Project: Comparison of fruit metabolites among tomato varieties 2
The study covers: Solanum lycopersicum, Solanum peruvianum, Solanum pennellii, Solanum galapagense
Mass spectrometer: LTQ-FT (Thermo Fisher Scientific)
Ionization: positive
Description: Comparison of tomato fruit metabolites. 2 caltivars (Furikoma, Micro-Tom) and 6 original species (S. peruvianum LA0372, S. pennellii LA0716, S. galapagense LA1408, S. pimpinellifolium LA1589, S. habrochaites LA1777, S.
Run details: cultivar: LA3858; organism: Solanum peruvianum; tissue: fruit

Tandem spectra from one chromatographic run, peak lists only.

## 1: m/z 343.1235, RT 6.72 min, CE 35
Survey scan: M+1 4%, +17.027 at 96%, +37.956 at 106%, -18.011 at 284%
328.119 = 34
324.983 = 100
316.149 = 8
315.205 = 19
298.923 = 17
297.265 = 25
279.337 = 8
268.208 = 16
214.860 = 20
177.070 = 31

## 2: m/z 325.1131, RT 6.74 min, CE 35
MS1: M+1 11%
307.055 = 7
288.813 = 100
271.059 = 30
269.216 = 17
268.177 = 73
258.954 = 11
257.934 = 3
253.088 = 9
247.149 = 3
212.172 = 2
163.133 = 22
145.063 = 18
127.118 = 13
97.021 = 2

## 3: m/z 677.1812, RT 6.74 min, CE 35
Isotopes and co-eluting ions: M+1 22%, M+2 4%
613.819 = 5
491.196 = 2
335.073 = 100

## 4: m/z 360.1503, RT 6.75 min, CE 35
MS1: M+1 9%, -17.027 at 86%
342.920 = 70
342.131 = 13
324.932 = 100
324.131 = 15
307.052 = 6
288.917 = 15
276.193 = 2
198.086 = 6
180.153 = 4
163.044 = 5
145.081 = 7
127.019 = 3

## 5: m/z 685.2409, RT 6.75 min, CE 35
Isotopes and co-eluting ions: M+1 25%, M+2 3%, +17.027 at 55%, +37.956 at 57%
539.197 = 30
528.977 = 53
448.207 = 52
430.032 = 100
415.393 = 23
343.170 = 31
342.045 = 27

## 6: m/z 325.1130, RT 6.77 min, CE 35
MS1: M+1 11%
307.007 = 9
289.042 = 68
288.355 = 20
270.962 = 26
269.182 = 23
268.163 = 100
258.914 = 12
253.079 = 8
247.075 = 4
223.076 = 3
216.875 = 2
212.177 = 3
199.038 = 2
163.054 = 30
147.142 = 2
145.027 = 15
127.130 = 9

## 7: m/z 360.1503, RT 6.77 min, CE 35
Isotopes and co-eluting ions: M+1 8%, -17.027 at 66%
342.919 = 55
342.281 = 23
324.837 = 100
307.021 = 11
306.324 = 5
288.879 = 15
276.837 = 4
276.059 = 2
259.177 = 3
198.202 = 5
180.133 = 5
163.086 = 4
145.162 = 5
127.139 = 4

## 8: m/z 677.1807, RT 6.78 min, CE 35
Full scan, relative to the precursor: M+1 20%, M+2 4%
566.232 = 40
515.252 = 24
386.086 = 33
335.379 = 100
236.132 = 89

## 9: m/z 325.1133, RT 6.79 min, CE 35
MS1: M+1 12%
307.014 = 8
288.910 = 41
288.288 = 9
270.945 = 18
269.252 = 21
268.166 = 100
258.919 = 7
253.076 = 6
212.079 = 3
163.027 = 17
147.053 = 5
145.049 = 10
127.144 = 5

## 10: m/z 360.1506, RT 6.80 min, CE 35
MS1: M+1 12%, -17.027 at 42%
342.960 = 65
342.175 = 12
324.939 = 100
324.215 = 17
307.079 = 5
289.117 = 11
276.752 = 5
258.716 = 5
198.078 = 6
180.092 = 5
162.991 = 5
145.042 = 3
127.138 = 5

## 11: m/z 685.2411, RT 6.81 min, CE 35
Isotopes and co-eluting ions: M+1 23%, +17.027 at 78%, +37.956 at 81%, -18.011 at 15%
667.441 = 25
575.262 = 100
499.308 = 80
482.087 = 81
432.823 = 79

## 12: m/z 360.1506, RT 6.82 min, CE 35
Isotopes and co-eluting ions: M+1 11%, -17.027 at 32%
342.886 = 63
342.152 = 14
324.953 = 100
324.207 = 14
307.149 = 6
288.941 = 17
258.926 = 6
198.227 = 5
180.096 = 6
163.179 = 3
145.143 = 2
126.984 = 3

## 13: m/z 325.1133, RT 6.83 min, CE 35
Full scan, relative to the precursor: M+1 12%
307.090 = 6
288.876 = 18
288.223 = 2
271.051 = 6
269.199 = 24
268.182 = 100
258.912 = 4
212.141 = 4
162.915 = 8
147.133 = 8
145.065 = 4
130.152 = 3
127.128 = 3

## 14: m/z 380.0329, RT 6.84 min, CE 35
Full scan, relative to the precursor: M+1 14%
311.956 = 100

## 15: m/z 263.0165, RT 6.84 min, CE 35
246.021 = 4
244.991 = 100
228.101 = 19
227.021 = 37
217.042 = 31
203.245 = 3
174.076 = 3
148.049 = 9
147.014 = 9
134.020 = 12
129.141 = 2

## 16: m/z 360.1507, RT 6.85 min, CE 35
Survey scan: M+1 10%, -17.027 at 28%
342.820 = 73
342.216 = 9
324.806 = 100
324.024 = 9
306.954 = 10
288.977 = 12
276.751 = 7
258.941 = 5
198.018 = 6
180.098 = 4
163.026 = 4
145.062 = 3
136.047 = 5
127.164 = 3

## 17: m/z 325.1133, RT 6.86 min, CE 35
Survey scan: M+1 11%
307.043 = 8
289.072 = 7
282.164 = 3
271.001 = 4
269.240 = 55
268.165 = 100
212.035 = 3
163.112 = 5
147.131 = 10
145.062 = 2

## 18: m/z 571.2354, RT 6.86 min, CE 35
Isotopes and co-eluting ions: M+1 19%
561.600 = 4
553.170 = 23
542.404 = 11
541.538 = 39
539.648 = 6
506.687 = 2
424.955 = 26
407.093 = 8
368.026 = 16
350.072 = 100
222.136 = 11
204.152 = 95
186.177 = 8
167.970 = 2

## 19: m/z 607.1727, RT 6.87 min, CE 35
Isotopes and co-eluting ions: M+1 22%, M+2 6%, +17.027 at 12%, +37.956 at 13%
575.399 = 3
396.355 = 6
395.275 = 100
363.325 = 10

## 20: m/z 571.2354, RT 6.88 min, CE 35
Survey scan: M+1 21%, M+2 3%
561.572 = 4
553.112 = 24
542.408 = 3
541.550 = 22
492.007 = 2
425.071 = 27
424.247 = 3
407.036 = 8
367.995 = 14
350.107 = 100
222.073 = 6
204.168 = 92
186.088 = 5
168.049 = 2

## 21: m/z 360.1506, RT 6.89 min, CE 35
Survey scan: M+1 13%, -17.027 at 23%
342.768 = 80
324.770 = 100
323.869 = 6
306.946 = 9
306.299 = 3
288.817 = 14
276.916 = 4
258.801 = 4
227.111 = 3
198.133 = 7
180.153 = 6
163.034 = 7
144.990 = 3
136.130 = 41
127.083 = 2
119.127 = 21

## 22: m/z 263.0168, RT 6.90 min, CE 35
246.165 = 4
245.046 = 100
228.110 = 20
227.039 = 29
217.040 = 32
203.197 = 2
199.046 = 5
185.030 = 2
148.035 = 7
147.161 = 3
130.008 = 5

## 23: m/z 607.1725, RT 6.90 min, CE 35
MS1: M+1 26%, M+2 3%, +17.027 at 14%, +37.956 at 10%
575.227 = 3
560.990 = 2
445.264 = 2
396.280 = 4
395.266 = 100
363.299 = 8

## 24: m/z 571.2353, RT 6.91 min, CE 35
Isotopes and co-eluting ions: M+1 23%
561.693 = 4
553.064 = 23
542.499 = 6
541.597 = 22
492.122 = 2
424.962 = 28
407.165 = 7
367.973 = 13
350.079 = 100
222.089 = 8
204.101 = 86
186.102 = 4

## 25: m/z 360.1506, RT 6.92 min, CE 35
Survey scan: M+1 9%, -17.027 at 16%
342.928 = 40
342.069 = 17
324.842 = 66
306.994 = 9
306.244 = 4
288.878 = 10
276.731 = 2
258.818 = 3
198.118 = 4
180.172 = 5
163.017 = 3
145.095 = 4
136.033 = 100
127.167 = 3
119.098 = 52

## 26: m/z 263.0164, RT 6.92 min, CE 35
246.216 = 2
245.011 = 100
228.116 = 23
227.079 = 28
217.174 = 43
209.829 = 3
199.074 = 4
148.096 = 12
134.134 = 5
129.998 = 5

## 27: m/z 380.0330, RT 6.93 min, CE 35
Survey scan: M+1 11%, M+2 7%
311.943 = 100

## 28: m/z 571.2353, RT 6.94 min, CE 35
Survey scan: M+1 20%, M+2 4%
561.938 = 3
561.281 = 4
552.915 = 28
542.482 = 9
541.590 = 35
539.901 = 3
506.059 = 2
491.871 = 4
425.020 = 25
407.064 = 5
368.019 = 15
350.104 = 100
222.098 = 7
204.172 = 72
186.027 = 6
168.119 = 2

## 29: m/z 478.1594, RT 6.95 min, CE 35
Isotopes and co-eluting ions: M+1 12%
460.130 = 86
342.707 = 10
327.219 = 3
324.780 = 51
315.994 = 70
315.329 = 16
306.795 = 8
298.082 = 80
297.324 = 31
288.938 = 31
271.160 = 4
269.073 = 3
258.867 = 18
249.160 = 3
247.078 = 3
163.088 = 16
144.969 = 9
136.097 = 100

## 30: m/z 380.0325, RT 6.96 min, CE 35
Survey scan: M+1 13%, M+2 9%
311.973 = 100

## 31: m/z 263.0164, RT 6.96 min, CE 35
254.056 = 2
246.104 = 5
245.014 = 100
228.075 = 19
227.073 = 30
217.086 = 35
175.166 = 2
147.846 = 12
130.123 = 4
116.109 = 2
102.008 = 2
88.114 = 2

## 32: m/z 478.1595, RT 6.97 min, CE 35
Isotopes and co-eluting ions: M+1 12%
461.194 = 3
460.103 = 76
442.181 = 3
434.302 = 2
396.294 = 3
349.076 = 3
342.793 = 11
332.272 = 8
324.860 = 60
324.241 = 7
315.701 = 90
306.815 = 11
298.688 = 2
297.914 = 100
296.907 = 6
288.762 = 36
259.054 = 18
253.249 = 4
189.054 = 2
181.002 = 3
163.049 = 19
144.918 = 12
136.132 = 77

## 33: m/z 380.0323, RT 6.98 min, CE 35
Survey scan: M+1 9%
311.989 = 100

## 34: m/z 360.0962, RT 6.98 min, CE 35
342.859 = 36
341.809 = 14
324.817 = 44
316.046 = 2
306.953 = 7
300.218 = 3
288.944 = 7
276.859 = 4
264.144 = 2
198.122 = 5
180.047 = 3
162.899 = 2
136.017 = 100
119.105 = 46

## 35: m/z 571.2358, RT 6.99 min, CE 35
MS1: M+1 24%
561.653 = 22
553.154 = 23
552.519 = 5
542.421 = 11
541.583 = 100
539.499 = 11
535.501 = 2
506.756 = 4
505.833 = 6
492.873 = 5
491.979 = 9
482.864 = 6
454.987 = 4
448.918 = 7
440.910 = 2
424.996 = 13
408.710 = 3
407.184 = 6
367.911 = 9
350.042 = 50
222.082 = 2
204.070 = 46

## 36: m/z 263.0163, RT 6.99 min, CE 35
245.957 = 7
245.042 = 100
244.003 = 2
235.046 = 2
228.189 = 17
227.275 = 16
217.139 = 41
200.018 = 3
199.205 = 2
171.808 = 2
148.191 = 6
130.042 = 11

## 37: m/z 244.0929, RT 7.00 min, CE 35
112.080 = 100

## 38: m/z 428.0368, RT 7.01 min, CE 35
410.052 = 11
348.177 = 6
330.182 = 16
136.051 = 100

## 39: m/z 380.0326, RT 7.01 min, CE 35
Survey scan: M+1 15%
311.951 = 100

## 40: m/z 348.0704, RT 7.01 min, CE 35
136.082 = 100
119.131 = 4

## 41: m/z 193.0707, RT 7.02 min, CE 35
176.058 = 20
175.064 = 48
157.077 = 7
153.943 = 3
149.124 = 43
148.091 = 3
146.882 = 76
132.944 = 4
120.902 = 6
111.031 = 5
109.066 = 3
97.068 = 100
80.910 = 3

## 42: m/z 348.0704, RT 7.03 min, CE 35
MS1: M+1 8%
136.071 = 100
119.172 = 5

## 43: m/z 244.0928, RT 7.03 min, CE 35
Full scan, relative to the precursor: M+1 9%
112.106 = 100

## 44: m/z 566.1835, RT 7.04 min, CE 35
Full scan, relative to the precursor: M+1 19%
551.306 = 45
549.076 = 39
548.102 = 100
532.311 = 5
531.322 = 7
530.099 = 12
513.080 = 14
508.397 = 11
506.125 = 9
504.247 = 17
477.755 = 21
443.429 = 6
434.214 = 23
429.269 = 4
404.387 = 10
362.976 = 5
333.244 = 10
282.931 = 4
272.222 = 31
262.925 = 9
244.264 = 9
199.019 = 6

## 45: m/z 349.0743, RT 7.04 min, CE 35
175.203 = 3
137.095 = 95
136.065 = 100
120.131 = 6

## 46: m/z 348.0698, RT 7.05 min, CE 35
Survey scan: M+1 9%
136.102 = 100
119.055 = 4

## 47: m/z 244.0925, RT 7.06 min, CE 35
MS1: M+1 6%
112.057 = 100

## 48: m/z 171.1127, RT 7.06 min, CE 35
157.070 = 3
154.149 = 13
153.172 = 38
143.191 = 24
139.088 = 100
135.074 = 4
129.146 = 3
127.078 = 14
125.099 = 41
113.124 = 6
111.056 = 20
109.116 = 2
97.124 = 27
85.094 = 7
83.070 = 39
71.030 = 6
56.945 = 2

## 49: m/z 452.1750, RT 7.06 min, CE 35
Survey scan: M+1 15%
442.678 = 15
435.373 = 11
434.153 = 52
416.266 = 4
412.887 = 14
377.026 = 9
368.035 = 8
354.035 = 4
347.280 = 8
344.066 = 2
329.341 = 16
320.202 = 77
215.250 = 15
171.170 = 3
130.089 = 100

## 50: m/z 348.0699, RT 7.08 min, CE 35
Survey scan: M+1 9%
136.084 = 100
119.106 = 5

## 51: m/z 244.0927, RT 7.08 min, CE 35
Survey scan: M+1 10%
112.085 = 100
